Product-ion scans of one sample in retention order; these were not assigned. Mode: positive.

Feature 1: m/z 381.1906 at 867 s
(109.028 18)|(123.040 21)|(137.057 18)|(179.112 30)|(191.067 28)|(196.070 14)|(203.039 13)|(217.049 16)|(217.131 18)|(223.109 13)|(245.082 23)|(254.142 15)|(257.084 55)|(271.094 14)|(311.150 16)|(313.144 100)|(314.146 32)|(321.172 15)|(338.221 14)|(379.166 65)|(379.232 20)|(381.188 91)

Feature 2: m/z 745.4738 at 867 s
(82.037 5)|(123.040 16)|(148.999 9)|(170.978 10)|(269.143 5)|(311.184 7)|(441.239 8)|(467.261 12)|(469.267 7)|(489.241 17)|(490.249 6)|(571.393 6)|(583.511 5)|(602.515 5)|(622.781 5)|(741.488 6)|(741.604 7)|(743.314 5)|(743.369 9)|(743.458 11)|(743.578 7)|(745.479 100)

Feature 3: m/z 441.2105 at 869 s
(80.027 14)|(123.042 32)|(125.104 17)|(163.082 15)|(164.075 13)|(181.080 13)|(191.110 14)|(225.115 14)|(230.984 13)|(237.108 16)|(239.093 17)|(251.121 39)|(253.136 15)|(264.138 14)|(311.141 22)|(312.173 16)|(322.207 17)|(403.190 17)|(439.189 42)|(439.232 61)|(439.304 15)|(441.211 100)

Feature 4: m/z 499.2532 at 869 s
(126.068 11)|(155.075 12)|(181.082 29)|(197.080 19)|(211.106 12)|(226.949 28)|(237.114 23)|(250.147 14)|(252.123 13)|(253.108 17)|(255.123 12)|(267.119 12)|(295.154 13)|(308.155 10)|(311.143 20)|(353.197 16)|(369.186 25)|(426.796 10)|(496.237 15)|(497.235 72)|(497.318 21)|(499.250 100)

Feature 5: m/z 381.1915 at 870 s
(80.948 20)|(107.968 20)|(121.064 21)|(123.041 50)|(125.020 12)|(137.058 24)|(163.111 17)|(179.069 10)|(209.127 13)|(215.035 12)|(223.092 11)|(253.110 12)|(257.020 11)|(257.083 22)|(271.094 36)|(295.150 14)|(313.096 12)|(313.142 100)|(353.654 13)|(379.170 53)|(379.254 20)|(381.189 53)

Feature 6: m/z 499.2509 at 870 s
(123.040 70)|(137.055 22)|(158.961 37)|(163.072 13)|(164.084 16)|(177.090 13)|(226.954 51)|(235.131 20)|(294.934 16)|(295.168 31)|(331.176 13)|(365.098 21)|(367.170 18)|(407.212 14)|(429.074 23)|(496.290 14)|(496.567 13)|(497.192 21)|(497.235 72)|(497.278 33)|(497.335 14)|(499.255 100)

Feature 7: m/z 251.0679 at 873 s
(82.946 15)|(90.974 28)|(151.110 17)|(153.046 19)|(154.151 21)|(162.128 15)|(163.098 20)|(180.046 34)|(184.902 20)|(191.113 12)|(193.090 10)|(205.105 13)|(208.046 18)|(249.143 13)|(249.239 20)|(251.066 100)

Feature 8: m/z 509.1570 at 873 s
(123.039 10)|(130.106 11)|(216.924 9)|(226.948 9)|(251.069 35)|(252.073 14)|(253.131 9)|(253.877 9)|(255.978 9)|(279.165 9)|(281.077 100)|(291.116 15)|(299.068 10)|(306.893 16)|(353.197 11)|(381.796 12)|(404.003 9)|(422.153 10)|(439.145 10)|(468.225 9)|(507.265 18)|(507.359 9)

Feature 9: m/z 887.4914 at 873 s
(158.963 9)|(226.949 19)|(284.264 6)|(286.987 6)|(289.000 5)|(325.209 5)|(329.027 24)|(384.141 5)|(556.860 6)|(583.246 7)|(605.238 29)|(607.247 10)|(608.250 16)|(635.337 5)|(659.754 6)|(745.481 8)|(823.451 6)|(824.482 10)|(883.704 5)|(883.756 17)|(884.749 5)|(887.496 100)

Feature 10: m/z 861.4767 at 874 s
(158.964 4)|(226.950 2)|(228.978 3)|(270.990 3)|(286.980 2)|(288.992 4)|(301.215 2)|(323.197 2)|(329.029 8)|(421.899 3)|(583.251 9)|(583.310 2)|(584.253 3)|(585.278 2)|(605.238 14)|(606.241 5)|(609.265 2)|(639.495 2)|(857.413 2)|(857.605 2)|(859.533 2)|(861.477 100)

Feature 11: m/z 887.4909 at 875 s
(90.977 8)|(158.961 6)|(226.951 7)|(329.024 12)|(362.021 4)|(362.929 7)|(430.893 3)|(570.506 3)|(605.232 7)|(607.226 5)|(607.273 8)|(608.257 6)|(609.262 12)|(611.271 8)|(747.487 3)|(821.488 5)|(823.464 17)|(863.791 4)|(871.868 4)|(884.792 7)|(885.410 5)|(887.494 100)

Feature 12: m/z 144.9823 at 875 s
(103.956 11)|(121.966 100)|(123.965 7)|(131.962 39)|(133.958 4)|(144.983 47)

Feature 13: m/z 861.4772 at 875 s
(158.963 2)|(198.106 2)|(226.952 5)|(270.987 6)|(271.984 2)|(282.948 2)|(286.984 2)|(289.996 2)|(301.217 3)|(323.203 4)|(329.027 17)|(330.020 2)|(362.930 2)|(430.920 2)|(583.252 16)|(605.238 16)|(606.234 4)|(606.288 2)|(607.240 2)|(639.494 3)|(722.469 2)|(861.477 100)

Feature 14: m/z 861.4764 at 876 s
(140.066 2)|(157.059 2)|(226.954 5)|(270.985 12)|(286.978 3)|(301.206 3)|(317.907 2)|(320.893 2)|(329.028 18)|(330.029 3)|(331.029 3)|(362.923 2)|(520.754 2)|(583.253 14)|(584.247 3)|(605.236 14)|(606.244 4)|(607.240 5)|(639.498 4)|(640.506 2)|(664.452 2)|(861.475 100)

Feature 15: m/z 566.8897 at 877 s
(81.032 13)|(90.977 14)|(133.986 12)|(158.961 20)|(226.952 100)|(230.997 12)|(233.821 13)|(267.280 12)|(275.120 16)|(284.297 20)|(294.933 16)|(307.114 13)|(307.188 13)|(311.312 13)|(356.335 15)|(362.923 56)|(430.914 28)|(497.252 13)|(506.228 12)|(542.917 13)|(565.312 15)|(565.368 15)

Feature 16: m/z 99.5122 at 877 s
(78.998 29)|(79.997 8)|(83.996 11)|(87.978 2)|(88.004 72)|(88.101 3)|(89.001 8)|(93.003 3)|(97.010 100)|(98.004 17)

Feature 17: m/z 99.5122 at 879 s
(78.999 14)|(79.998 7)|(80.995 2)|(83.995 4)|(84.995 2)|(87.003 6)|(88.004 58)|(89.002 23)|(93.999 2)|(94.943 2)|(97.009 100)|(98.007 20)

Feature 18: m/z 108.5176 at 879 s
(75.945 5)|(77.003 4)|(78.000 20)|(78.999 16)|(80.941 4)|(82.998 14)|(86.006 5)|(86.976 3)|(87.003 100)|(88.004 24)|(89.007 12)|(89.948 3)|(92.053 4)|(93.992 3)|(94.014 4)|(96.009 47)|(97.005 16)|(98.014 42)|(99.947 3)|(105.013 5)|(106.016 5)|(107.015 6)

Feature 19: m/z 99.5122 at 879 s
(77.999 4)|(79.000 25)|(79.996 4)|(82.027 2)|(83.997 3)|(87.003 7)|(88.004 67)|(89.003 22)|(90.000 2)|(92.949 3)|(96.010 6)|(97.010 100)|(98.006 37)

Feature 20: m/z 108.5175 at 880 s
(77.998 38)|(78.998 8)|(82.996 9)|(83.994 3)|(86.007 3)|(87.004 100)|(88.005 11)|(92.111 3)|(92.953 3)|(95.006 3)|(96.009 51)|(97.011 8)|(98.013 9)|(98.940 3)|(99.012 3)|(105.015 9)|(106.013 7)

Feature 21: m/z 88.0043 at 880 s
(77.998 40)|(85.007 100)|(86.006 41)

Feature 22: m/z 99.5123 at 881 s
(77.998 6)|(78.998 33)|(79.017 15)|(79.995 6)|(83.996 12)|(87.004 27)|(88.005 54)|(89.001 31)|(90.001 10)|(93.004 10)|(96.009 7)|(97.010 100)|(98.006 33)

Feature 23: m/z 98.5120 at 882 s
(75.934 5)|(78.000 58)|(82.997 8)|(84.994 10)|(86.007 7)|(87.004 96)|(88.005 8)|(89.002 8)|(96.010 100)|(96.092 4)|(97.010 59)

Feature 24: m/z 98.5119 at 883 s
(77.999 17)|(79.000 3)|(79.017 3)|(86.008 5)|(87.004 100)|(87.073 2)|(88.004 7)|(88.024 7)|(90.949 5)|(90.990 3)|(95.008 3)|(96.009 45)|(97.009 12)

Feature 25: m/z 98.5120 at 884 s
(77.999 23)|(87.004 100)|(88.005 5)|(88.022 2)|(96.010 46)|(97.009 10)

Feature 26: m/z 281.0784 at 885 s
(85.963 7)|(128.063 7)|(130.078 6)|(151.148 9)|(155.975 7)|(158.974 11)|(184.884 6)|(198.013 8)|(199.075 7)|(200.045 7)|(210.918 6)|(216.084 7)|(228.863 6)|(229.084 13)|(232.987 7)|(234.967 9)|(243.063 6)|(249.007 7)|(249.076 12)|(257.913 7)|(259.891 14)|(281.077 100)

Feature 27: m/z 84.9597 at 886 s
(78.019 16)|(84.959 100)

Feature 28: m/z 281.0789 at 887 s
(97.103 6)|(132.096 6)|(156.885 8)|(177.122 6)|(213.052 8)|(213.894 10)|(214.055 11)|(229.061 7)|(234.947 7)|(236.194 8)|(236.877 9)|(237.881 9)|(241.884 12)|(243.068 10)|(244.088 7)|(246.990 7)|(250.086 6)|(257.898 9)|(258.079 11)|(259.903 13)|(266.021 6)|(281.081 100)

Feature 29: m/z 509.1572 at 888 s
(79.876 3)|(213.057 5)|(229.048 3)|(229.084 3)|(243.059 4)|(244.071 3)|(251.068 73)|(251.122 4)|(252.073 6)|(265.916 4)|(267.101 3)|(281.080 100)|(282.085 26)|(296.078 5)|(299.087 12)|(300.084 3)|(394.169 3)|(401.117 9)|(410.118 4)|(411.128 3)|(477.093 3)|(491.144 4)

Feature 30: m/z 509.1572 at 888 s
(213.057 5)|(243.065 5)|(250.935 2)|(251.008 2)|(251.069 41)|(252.071 4)|(255.877 2)|(269.082 4)|(281.038 4)|(281.079 100)|(282.081 15)|(296.085 5)|(299.092 15)|(300.094 3)|(348.022 2)|(386.117 5)|(401.124 4)

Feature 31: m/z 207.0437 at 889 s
(83.011 6)|(84.958 53)|(86.953 6)|(105.030 6)|(125.987 100)|(128.940 8)|(138.964 6)|(143.999 15)|(146.959 6)|(148.040 9)|(157.012 8)|(167.020 7)|(170.996 7)|(172.983 10)|(174.039 7)|(175.097 7)|(177.969 7)|(194.095 9)|(196.035 7)|(196.058 9)|(197.057 7)|(200.040 8)

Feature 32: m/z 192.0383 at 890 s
(80.994 54)|(96.965 55)|(101.962 54)|(102.972 51)|(108.961 69)|(128.949 95)|(130.014 46)|(131.973 58)|(145.926 53)|(147.016 49)|(148.987 57)|(153.077 66)|(160.016 48)|(167.974 73)|(172.025 100)|(179.147 48)|(186.052 72)|(186.961 55)|(186.983 60)|(190.034 98)|(190.060 53)|(192.037 84)

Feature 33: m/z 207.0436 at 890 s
(84.959 100)|(92.976 10)|(121.066 10)|(125.988 81)|(126.954 9)|(126.992 14)|(131.047 10)|(135.009 9)|(135.920 14)|(140.959 9)|(143.997 32)|(146.969 21)|(149.060 9)|(160.021 11)|(167.011 19)|(169.014 9)|(184.956 10)|(195.038 10)|(196.034 11)|(200.048 12)|(203.066 12)|(207.045 21)

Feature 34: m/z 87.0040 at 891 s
(76.999 100)|(87.003 41)

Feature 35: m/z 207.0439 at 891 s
(84.959 100)|(102.969 14)|(113.142 16)|(113.957 12)|(115.061 12)|(119.032 14)|(125.986 100)|(128.951 59)|(141.073 19)|(143.996 38)|(147.046 15)|(149.033 22)|(177.020 16)|(182.075 21)|(189.054 19)|(190.093 17)|(190.943 15)|(196.037 15)|(201.053 14)|(201.093 12)|(201.862 16)|(207.048 30)

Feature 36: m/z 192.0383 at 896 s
(84.954 21)|(88.971 28)|(116.929 22)|(116.965 29)|(118.971 20)|(122.077 20)|(128.950 100)|(132.988 19)|(137.009 26)|(146.961 23)|(147.973 22)|(149.942 35)|(151.015 33)|(164.987 36)|(167.969 37)|(170.973 32)|(172.024 38)|(180.029 35)|(185.060 55)|(186.932 30)|(190.036 22)|(192.036 54)

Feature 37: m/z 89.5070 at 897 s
(77.002 6)|(77.998 42)|(78.999 3)|(81.936 7)|(82.996 3)|(86.007 20)|(87.003 100)|(88.004 8)

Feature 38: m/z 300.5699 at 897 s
(147.041 14)|(159.041 12)|(172.862 14)|(175.039 100)|(187.037 13)|(211.073 16)|(213.053 45)|(214.055 16)|(226.064 16)|(226.895 20)|(227.071 14)|(229.084 23)|(231.103 40)|(232.103 16)|(243.066 15)|(258.097 12)|(259.102 14)|(279.062 22)|(287.075 14)|(288.018 15)|(288.073 13)|(290.082 40)

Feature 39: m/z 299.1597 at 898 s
(115.056 9)|(128.061 14)|(129.072 8)|(139.054 9)|(147.046 10)|(154.077 11)|(157.067 12)|(158.034 11)|(169.066 10)|(175.040 42)|(182.075 9)|(185.061 48)|(186.063 21)|(213.055 39)|(229.087 29)|(231.101 12)|(256.045 38)|(257.041 13)|(265.052 100)|(266.057 10)|(274.059 69)|(286.008 17)

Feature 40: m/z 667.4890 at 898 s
(105.072 10)|(119.085 7)|(126.060 8)|(141.020 8)|(153.072 9)|(183.079 9)|(221.194 10)|(229.089 9)|(243.172 12)|(278.088 8)|(285.027 8)|(321.806 11)|(327.161 11)|(343.228 13)|(345.240 100)|(346.247 10)|(349.141 63)|(401.114 8)|(402.119 11)|(417.116 8)|(627.205 8)|(657.198 9)

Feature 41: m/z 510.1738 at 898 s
(251.068 42)|(252.073 8)|(269.078 6)|(281.079 100)|(282.082 11)|(299.089 13)|(300.094 3)

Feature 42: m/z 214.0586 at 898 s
(84.940 16)|(84.958 45)|(90.903 20)|(127.052 24)|(128.062 83)|(129.071 39)|(131.930 17)|(155.057 56)|(156.096 16)|(157.064 23)|(170.049 17)|(170.979 20)|(171.048 23)|(179.098 17)|(181.032 31)|(184.051 29)|(185.061 100)|(189.059 17)|(193.051 20)|(200.047 34)|(210.068 20)|(214.060 97)

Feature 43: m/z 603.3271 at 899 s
(81.030 4)|(125.058 5)|(185.059 4)|(213.059 9)|(214.054 3)|(228.080 3)|(229.085 4)|(243.062 5)|(243.171 19)|(258.089 3)|(281.077 11)|(282.080 3)|(311.129 4)|(343.046 3)|(343.225 3)|(345.239 82)|(346.245 22)|(349.141 100)|(350.146 7)|(361.064 3)|(491.136 4)|(551.465 3)

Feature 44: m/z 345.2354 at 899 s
(81.033 18)|(84.960 14)|(109.106 10)|(125.057 36)|(163.025 10)|(163.146 10)|(183.101 13)|(185.059 57)|(186.059 14)|(213.055 100)|(214.055 22)|(215.066 14)|(229.041 19)|(243.174 75)|(244.178 18)|(261.189 15)|(293.014 10)|(305.084 29)|(313.091 15)|(314.086 28)|(343.049 15)|(343.228 13)

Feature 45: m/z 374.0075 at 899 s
(127.053 6)|(168.053 4)|(182.960 6)|(185.059 48)|(186.064 6)|(200.049 14)|(213.053 100)|(214.060 12)|(215.064 13)|(215.985 6)|(228.078 24)|(239.067 7)|(243.064 22)|(243.104 5)|(258.090 6)|(259.103 5)|(290.873 6)|(307.076 6)|(327.160 7)|(328.166 5)|(331.049 17)|(349.037 7)

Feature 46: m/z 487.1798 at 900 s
(185.059 5)|(187.043 3)|(189.056 13)|(201.051 3)|(203.034 3)|(203.068 3)|(205.050 17)|(213.055 16)|(214.062 5)|(217.050 9)|(227.070 15)|(229.051 20)|(229.087 26)|(230.054 3)|(243.066 10)|(243.102 3)|(259.096 100)|(260.100 19)|(281.086 3)|(379.091 6)|(386.111 3)|(427.078 3)

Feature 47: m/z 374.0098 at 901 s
(116.073 9)|(128.056 5)|(129.063 4)|(158.044 4)|(185.061 28)|(200.046 5)|(200.986 5)|(201.062 5)|(213.055 100)|(214.055 11)|(228.038 6)|(228.077 15)|(229.085 6)|(243.065 12)|(255.065 6)|(258.096 5)|(259.098 10)|(327.166 10)|(330.008 4)|(331.047 4)|(349.029 5)|(354.112 4)

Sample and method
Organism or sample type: Citrus sinensis
Mass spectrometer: maXis 4G
Preparation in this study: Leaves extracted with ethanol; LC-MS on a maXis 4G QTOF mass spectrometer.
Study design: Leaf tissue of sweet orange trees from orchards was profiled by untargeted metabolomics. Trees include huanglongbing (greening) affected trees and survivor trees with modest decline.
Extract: ethanol
Material: leaf
Method: maXis 4G LC-MS
Dataset: UCR citrus survivor study orchard samples 2018
Keywords: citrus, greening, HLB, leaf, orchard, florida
